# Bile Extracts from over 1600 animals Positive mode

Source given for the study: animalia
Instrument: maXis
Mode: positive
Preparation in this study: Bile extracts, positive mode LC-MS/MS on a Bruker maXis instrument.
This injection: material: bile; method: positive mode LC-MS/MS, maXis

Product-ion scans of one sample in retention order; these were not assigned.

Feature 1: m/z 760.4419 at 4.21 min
498.289; 4.7
481.280; 6.0
480.277; 17.1
464.266; 9.0
463.269; 30.8
462.266; 100.0
338.255; 8.4
337.252; 31.9
319.243; 7.5
227.144; 4.7
208.065; 3.7
126.023; 4.0

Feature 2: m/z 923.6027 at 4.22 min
922.018; 16.6
534.205; 3.4
533.192; 3.1
516.302; 5.2
516.184; 4.0
499.272; 3.3
498.281; 15.2
481.279; 10.0
480.273; 29.4
480.201; 3.4
465.268; 4.8
464.264; 6.9
463.266; 28.9
462.267; 100.0
354.280; 5.1
338.258; 10.1
337.255; 23.6
337.209; 4.9

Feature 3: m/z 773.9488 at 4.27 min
517.301; 3.2
516.296; 8.7
500.288; 3.1
499.289; 8.4
498.287; 27.2
482.278; 4.1
481.280; 14.1
480.276; 42.7
464.268; 9.1
463.270; 31.3
462.266; 100.0
338.255; 4.3
337.251; 17.0

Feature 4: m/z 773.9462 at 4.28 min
517.302; 3.3
516.296; 9.6
499.291; 8.6
498.287; 27.6
482.278; 3.8
481.282; 12.3
480.277; 44.0
464.268; 7.9
463.269; 30.3
462.267; 100.0
338.253; 3.9
337.252; 17.7

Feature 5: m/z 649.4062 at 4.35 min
554.222; 4.4
526.329; 4.4
462.257; 3.6
406.271; 3.3
405.266; 4.7
405.238; 3.1
388.256; 3.9
369.236; 5.9
355.259; 9.8
353.245; 6.4
352.237; 6.3
351.231; 8.8
253.186; 3.9
246.151; 14.6
245.150; 100.0
229.149; 4.7
228.147; 8.8
227.183; 3.4
227.140; 47.3
226.173; 7.7
213.163; 4.4
203.157; 3.6
203.129; 6.8
202.145; 8.2
199.142; 13.2
185.119; 4.7
184.136; 8.4
182.121; 6.0
178.086; 32.8
157.126; 18.6
157.063; 4.0
156.141; 6.3
139.113; 28.0
136.076; 35.7
113.137; 3.2
111.119; 4.8

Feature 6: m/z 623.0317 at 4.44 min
623.033; 98.3
559.020; 3.5
558.019; 40.2
541.009; 12.2
540.005; 100.0
478.979; 3.4
477.989; 41.7
475.995; 25.2
457.985; 7.9
455.990; 21.6
416.961; 3.9
415.973; 13.3
413.976; 14.9
411.977; 3.4
395.966; 3.7
393.972; 24.1
373.962; 4.3
353.957; 6.3
352.946; 5.1
351.961; 10.7
349.962; 3.5
333.948; 3.9
331.954; 12.7
329.960; 3.3
311.946; 3.3
291.937; 4.6
290.926; 4.0
289.942; 5.9
287.947; 4.6
204.977; 4.4
125.991; 4.2

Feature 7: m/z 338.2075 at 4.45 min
338.207; 26.2
269.127; 5.0
268.128; 30.8
224.139; 3.8
157.060; 11.5
155.081; 15.2
129.104; 3.1
113.080; 8.6
112.078; 100.0

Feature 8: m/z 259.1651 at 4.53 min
251.131; 5.5
250.130; 42.8
241.155; 3.7
233.116; 3.3
232.114; 9.0
222.137; 3.9
214.112; 5.8
197.132; 3.4
196.097; 3.6
178.045; 3.2
171.152; 4.0
170.156; 16.9
170.140; 6.6
170.117; 3.7
158.159; 6.2
158.135; 4.1
157.062; 5.0
156.100; 3.2
154.131; 26.3
153.130; 100.0
152.141; 5.8
138.095; 4.5
135.115; 8.5
135.000; 3.3
132.071; 3.3
130.067; 3.5
129.064; 7.6
125.134; 13.3
125.104; 10.9
117.001; 3.2
115.080; 4.6
114.087; 4.1
114.055; 9.9
111.080; 4.0
107.085; 5.1
97.029; 5.6

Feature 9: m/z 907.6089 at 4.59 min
482.293; 7.8
466.287; 5.5
465.285; 18.2
464.282; 63.0
409.312; 8.1
408.309; 31.5
391.305; 4.3
390.300; 19.1
374.300; 3.3
373.292; 15.6
372.288; 67.0
355.280; 26.8
354.278; 100.0
338.255; 5.8
337.251; 25.3
319.242; 5.3

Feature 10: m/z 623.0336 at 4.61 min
623.032; 99.8
559.023; 4.9
558.017; 36.4
541.008; 10.6
540.006; 100.0
478.986; 4.7
477.990; 41.3
475.995; 22.4
457.982; 7.1
455.987; 21.0
415.971; 15.3
413.976; 14.8
395.970; 4.1
393.970; 22.1
373.961; 3.8
353.955; 3.8
352.941; 4.5
351.959; 8.1
331.952; 12.0
329.959; 3.9
311.950; 4.0
291.939; 4.0
290.930; 4.4
289.944; 6.1
287.949; 5.1
269.941; 4.8

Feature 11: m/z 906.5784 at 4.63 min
482.292; 10.4
466.283; 7.8
465.285; 28.3
464.281; 100.0
372.290; 3.2
354.279; 5.3

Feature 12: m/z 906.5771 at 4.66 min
482.290; 10.2
466.284; 8.1
465.284; 29.6
464.282; 100.0
372.286; 3.8
354.278; 6.9
339.266; 4.6

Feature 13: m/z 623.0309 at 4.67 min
623.033; 93.3
559.020; 4.5
558.017; 32.8
541.010; 12.0
540.007; 100.0
478.991; 5.9
477.990; 39.4
475.993; 22.5
457.986; 7.5
455.988; 19.2
415.973; 13.9
413.977; 15.0
395.964; 4.3
393.970; 23.5
373.962; 4.0
353.956; 4.5
351.961; 8.3
333.953; 3.8
331.954; 12.0
311.947; 3.8
309.952; 3.8
290.930; 5.0
289.943; 6.6
287.948; 3.4
125.994; 3.9

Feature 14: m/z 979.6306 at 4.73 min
522.285; 6.2
501.305; 4.6
500.298; 15.9
483.290; 4.8
482.289; 17.5
481.334; 3.2
480.335; 12.1
480.272; 3.1
467.279; 3.2
466.281; 6.7
465.285; 30.1
465.213; 5.0
464.283; 100.0
463.331; 4.1
462.321; 14.6
462.263; 7.1
445.312; 6.4
444.307; 26.0
428.310; 3.1
427.296; 8.0
426.303; 35.6
426.218; 4.4
339.265; 4.5
337.253; 12.8
319.242; 3.0
126.021; 3.5

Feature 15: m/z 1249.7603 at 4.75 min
1022.588; 3.1
1001.609; 13.0
1000.605; 20.2
999.602; 32.6
752.443; 5.3
751.433; 6.2
522.279; 5.9
502.305; 7.3
501.309; 27.3
500.301; 100.0
483.296; 11.4
482.294; 33.9
466.291; 3.7
465.289; 11.5
464.279; 42.6
464.197; 3.2

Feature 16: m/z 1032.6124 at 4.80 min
622.029; 3.7
544.272; 6.8
538.290; 9.8
522.290; 15.4
520.275; 4.1
516.302; 10.2
504.278; 5.4
502.299; 8.1
501.304; 11.0
500.305; 27.0
499.299; 3.1
498.288; 14.0
484.294; 3.4
483.291; 10.3
482.288; 22.7
481.280; 8.8
480.275; 28.8
478.262; 4.8
466.283; 9.6
465.285; 28.8
464.281; 100.0
463.273; 18.8
463.205; 3.3
462.265; 61.1
399.331; 3.2
339.264; 5.7
337.251; 11.3

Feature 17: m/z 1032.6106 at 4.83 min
539.280; 3.3
538.280; 7.9
522.290; 4.9
516.290; 3.6
502.294; 3.7
501.305; 8.7
500.302; 22.5
499.294; 3.6
498.291; 10.2
483.298; 7.9
482.291; 21.1
481.282; 3.7
480.273; 22.0
478.252; 4.0
466.284; 5.7
465.284; 29.9
464.281; 100.0
463.271; 11.7
462.267; 29.1
337.253; 4.9

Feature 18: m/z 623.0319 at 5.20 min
623.032; 93.0
559.014; 4.1
558.014; 34.2
541.011; 12.6
540.006; 100.0
478.986; 6.5
477.988; 39.9
475.991; 25.6
457.981; 5.3
456.992; 3.2
455.989; 19.0
415.970; 17.5
413.976; 18.8
411.980; 3.2
395.966; 5.3
393.969; 24.5
373.967; 4.0
353.958; 4.2
352.951; 3.5
351.963; 9.4
333.947; 5.5
331.952; 12.6
329.955; 3.9
311.949; 3.6
292.923; 4.3
291.935; 4.3
290.929; 4.3
289.942; 9.5
287.945; 4.2
274.933; 3.9
269.934; 5.2
248.981; 3.4
125.994; 8.0

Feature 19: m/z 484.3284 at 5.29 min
484.335; 23.1
466.298; 13.9
464.281; 10.9
427.334; 6.9
409.313; 7.6
342.282; 6.1
341.287; 8.6
323.276; 13.4
313.297; 8.1
312.290; 45.0
294.275; 5.7
253.198; 8.5
252.266; 16.1
241.200; 6.9
231.176; 6.0
229.195; 7.5
215.182; 11.6
213.162; 6.3
208.063; 17.8
201.167; 13.4
187.149; 10.5
184.074; 100.0
181.030; 10.3
177.130; 7.0
173.133; 7.6
161.135; 8.6
159.119; 15.9
149.132; 7.1
145.095; 6.9
135.125; 6.2
133.100; 7.7
126.024; 28.6
125.002; 15.3
109.103; 11.6
107.088; 8.6
104.109; 75.5

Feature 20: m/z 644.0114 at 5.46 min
644.013; 4.6
606.295; 5.4
585.286; 7.8
573.292; 5.1
567.250; 6.1
554.249; 5.2
539.281; 5.6
538.268; 5.9
535.575; 5.1
534.209; 4.6
532.317; 5.8
514.274; 8.7
513.281; 34.7
389.263; 13.7
388.265; 73.9
384.272; 5.3
361.279; 40.3
361.226; 9.0
360.271; 100.0
355.237; 5.5
337.239; 5.3
335.212; 21.7
308.167; 4.5
288.051; 4.9
284.258; 5.9
276.109; 4.6
227.148; 4.6
223.157; 4.5
195.116; 4.6
164.046; 5.4
157.068; 7.4
156.073; 4.8
155.075; 6.0
148.005; 4.8
126.024; 4.8
113.096; 6.1

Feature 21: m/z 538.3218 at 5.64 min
407.282; 17.6
406.279; 74.7
361.275; 20.4
360.273; 100.0
164.059; 5.2
148.005; 5.4

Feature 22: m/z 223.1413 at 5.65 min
213.006; 18.7
211.006; 24.8
210.010; 21.9
209.012; 64.5
208.046; 19.9
207.034; 100.0
191.003; 44.3
183.078; 17.1
169.032; 34.4
150.104; 15.4
149.026; 25.6
97.031; 18.1

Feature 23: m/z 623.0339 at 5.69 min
623.032; 100.0
559.014; 4.7
558.015; 36.5
541.010; 15.0
540.007; 94.3
539.890; 4.7
494.004; 3.9
478.985; 8.9
477.992; 40.4
475.994; 24.0
457.988; 6.9
455.989; 20.8
415.974; 17.8
413.976; 17.7
395.969; 4.2
393.971; 27.6
391.979; 3.8
373.962; 4.8
353.958; 7.7
352.946; 3.5
351.962; 10.4
331.956; 11.6
329.960; 3.9
311.953; 3.8
309.949; 3.8
292.929; 4.2
291.937; 4.3
290.928; 4.2
289.945; 9.4
288.926; 4.1
287.946; 4.8
269.938; 4.3
248.979; 3.9
247.933; 4.4
125.992; 4.7

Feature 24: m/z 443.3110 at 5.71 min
443.307; 100.0
430.189; 4.7
409.279; 5.3
396.320; 6.4
381.302; 4.5
327.228; 4.7
287.195; 6.4
261.176; 5.8
243.132; 4.5
186.092; 6.2
184.067; 9.2
183.122; 7.2
153.128; 4.6
147.119; 6.8
145.105; 5.8
137.135; 9.5
135.119; 5.4
127.148; 5.4
97.034; 5.8

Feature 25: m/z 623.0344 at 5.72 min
623.034; 91.3
559.020; 4.0
558.020; 34.2
541.013; 9.9
540.005; 100.0
539.898; 4.8
478.993; 4.9
477.988; 39.9
475.994; 21.1
457.981; 8.6
455.988; 20.8
415.970; 14.0
414.957; 4.2
413.977; 17.8
411.979; 4.3
395.967; 4.8
393.972; 25.1
391.974; 3.5
373.961; 3.7
353.955; 6.4
351.958; 8.4
333.948; 3.8
331.954; 11.4
329.961; 3.9
311.948; 4.8
291.937; 4.6
290.930; 3.4
289.941; 9.3
287.942; 3.7
269.941; 4.0
248.980; 3.6

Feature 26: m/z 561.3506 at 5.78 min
561.349; 100.0
544.332; 0.7
543.338; 2.3
526.353; 0.7
525.323; 1.0
492.271; 2.3
491.272; 5.8
482.329; 0.8
477.212; 1.0
475.281; 0.6
473.259; 1.7
455.248; 1.5
443.244; 1.1
433.295; 1.3
432.296; 11.3
432.218; 1.1
428.261; 0.8
407.142; 1.2
387.293; 1.6
386.288; 10.8
336.220; 2.8
335.218; 16.3
317.213; 0.7
317.186; 0.9
279.160; 0.7
249.120; 0.9
247.083; 2.2
229.080; 0.7
195.099; 0.7
177.121; 0.8
177.089; 0.7
164.055; 0.9
157.062; 1.4
147.084; 0.6
140.070; 1.6
105.076; 0.6

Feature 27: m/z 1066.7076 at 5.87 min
530.342; 5.1
529.342; 27.2
528.342; 100.0
528.222; 3.4
527.336; 3.4
526.325; 13.5
470.265; 6.2
469.265; 28.7
467.247; 4.0
104.108; 10.8

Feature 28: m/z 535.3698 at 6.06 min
533.373; 5.5
502.249; 5.7
484.245; 11.1
448.266; 5.2
415.250; 4.7
413.260; 5.7
395.260; 7.5
333.179; 14.8
293.208; 8.3
279.169; 21.1
278.211; 7.4
277.211; 34.8
260.214; 5.8
259.200; 7.6
241.157; 7.8
211.129; 7.4
195.127; 4.9
193.126; 4.9
184.070; 11.3
178.129; 11.0
177.128; 100.0
173.113; 7.9
163.151; 5.9
161.122; 4.8
159.123; 14.2
157.062; 82.1
149.135; 11.1
148.008; 21.4
139.114; 8.6
133.103; 5.0
124.124; 5.3
123.116; 9.7
119.087; 4.9
107.089; 11.8
104.112; 9.8
95.091; 5.3

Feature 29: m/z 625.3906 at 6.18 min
625.391; 100.0
623.030; 16.5
622.029; 52.7
558.012; 3.7
541.010; 2.4
540.004; 9.4
477.984; 3.3
475.999; 1.7
455.985; 2.3
393.972; 2.5
331.950; 1.8

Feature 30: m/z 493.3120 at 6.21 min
493.311; 100.0
491.403; 0.7
478.359; 0.6
473.410; 1.2
449.258; 0.7
422.195; 0.7
421.221; 1.2
421.194; 1.1
381.182; 1.3
287.147; 0.8
259.124; 1.8
243.124; 2.7
240.098; 1.3
240.062; 0.7
232.101; 0.6
224.108; 0.6
215.080; 0.6
188.068; 1.1
185.069; 0.7
184.074; 19.2
181.025; 2.1
173.098; 0.8
172.072; 0.7
171.067; 2.2
155.068; 2.3
144.038; 0.7
140.068; 0.6
127.037; 0.9
125.002; 6.5
124.949; 0.6
105.094; 0.7
104.108; 9.8
102.056; 0.8

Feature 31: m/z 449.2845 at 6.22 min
449.284; 100.0
447.387; 1.3
447.229; 1.2
446.321; 1.2
378.269; 2.6
377.199; 2.2
337.155; 3.4
337.060; 1.1
311.257; 1.8
298.305; 6.1
295.226; 1.3
280.300; 32.6
276.181; 1.6
271.099; 1.2
264.270; 1.2
243.107; 1.8
218.076; 1.2
215.092; 1.3
202.099; 1.4
199.098; 3.9
188.058; 1.3
172.071; 1.7
171.067; 3.2
148.132; 1.5
127.038; 2.6
121.040; 1.8
111.044; 1.8
109.059; 1.2
97.103; 1.2

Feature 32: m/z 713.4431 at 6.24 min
713.442; 100.0
418.322; 1.1
417.243; 0.5
396.318; 0.5
349.222; 0.6
306.179; 0.6
184.072; 1.2
155.076; 0.6
146.984; 0.6
137.046; 0.5
126.021; 0.6

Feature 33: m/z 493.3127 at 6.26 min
493.312; 100.0
421.222; 0.7
381.186; 2.2
336.327; 1.0
319.319; 0.6
318.310; 1.2
287.132; 0.6
240.097; 1.4
184.073; 17.9
181.026; 0.8
171.064; 2.1
155.070; 0.7
149.134; 0.5
144.041; 0.5
127.039; 0.7
125.002; 3.8
104.108; 7.2
104.079; 0.7

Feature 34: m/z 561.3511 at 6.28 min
561.353; 100.0
559.330; 7.0
543.324; 11.2
495.248; 9.0
336.226; 7.0
335.224; 18.1
335.122; 8.7
317.209; 13.3
298.173; 7.2
295.161; 11.0
278.217; 9.4
277.213; 7.4
277.081; 10.1
239.135; 8.7
237.158; 6.9
234.192; 9.9
233.189; 15.8
223.144; 8.7
222.083; 8.3
197.095; 7.7
195.101; 19.7
195.003; 15.5
193.126; 10.1
184.134; 7.2
183.110; 8.0
177.109; 11.4
173.142; 7.0
173.123; 9.2
163.153; 9.0
147.084; 8.5
143.090; 7.1
140.084; 10.9
132.081; 6.7
121.066; 7.2
106.077; 7.8
104.108; 18.1

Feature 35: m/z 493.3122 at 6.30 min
493.313; 100.0
381.189; 2.9
318.308; 2.0
243.121; 1.6
240.102; 3.6
185.072; 1.5
184.074; 45.1
181.023; 3.6
155.007; 1.6
140.071; 1.8
125.001; 10.3
104.109; 26.4
103.054; 1.5

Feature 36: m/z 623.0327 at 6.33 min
623.030; 86.5
559.024; 4.4
558.016; 30.0
541.004; 15.3
540.005; 100.0
478.994; 5.4
477.989; 39.0
476.997; 3.7
475.993; 23.2
457.986; 3.7
455.983; 17.0
455.927; 3.7
415.968; 12.8
413.979; 15.6
395.966; 5.6
393.970; 21.2
391.967; 3.3
373.963; 3.5
371.958; 3.3
353.960; 5.3
352.945; 6.0
351.959; 11.4
349.964; 3.8
333.950; 5.5
331.952; 12.6
329.966; 4.5
311.951; 3.8
301.141; 7.6
292.913; 3.3
291.940; 4.1
290.929; 5.3
289.942; 5.8
287.948; 4.1
269.937; 3.7
245.938; 3.6
204.977; 3.6

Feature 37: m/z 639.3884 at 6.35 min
639.396; 100.0
637.394; 7.2
619.439; 0.7
451.227; 0.7
407.206; 0.7
291.231; 1.3
247.204; 1.8
177.113; 1.0
166.094; 0.7
133.088; 2.1

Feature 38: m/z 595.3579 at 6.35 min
595.362; 100.0
593.365; 6.8
592.833; 0.6
592.347; 0.6
495.257; 0.7
317.202; 0.6
301.140; 0.9
291.233; 1.5
247.208; 1.8
209.118; 0.5
177.115; 1.3
147.081; 0.6
133.088; 2.1

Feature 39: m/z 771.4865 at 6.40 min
771.487; 100.0

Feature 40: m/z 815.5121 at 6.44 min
815.513; 100.0
184.075; 1.0
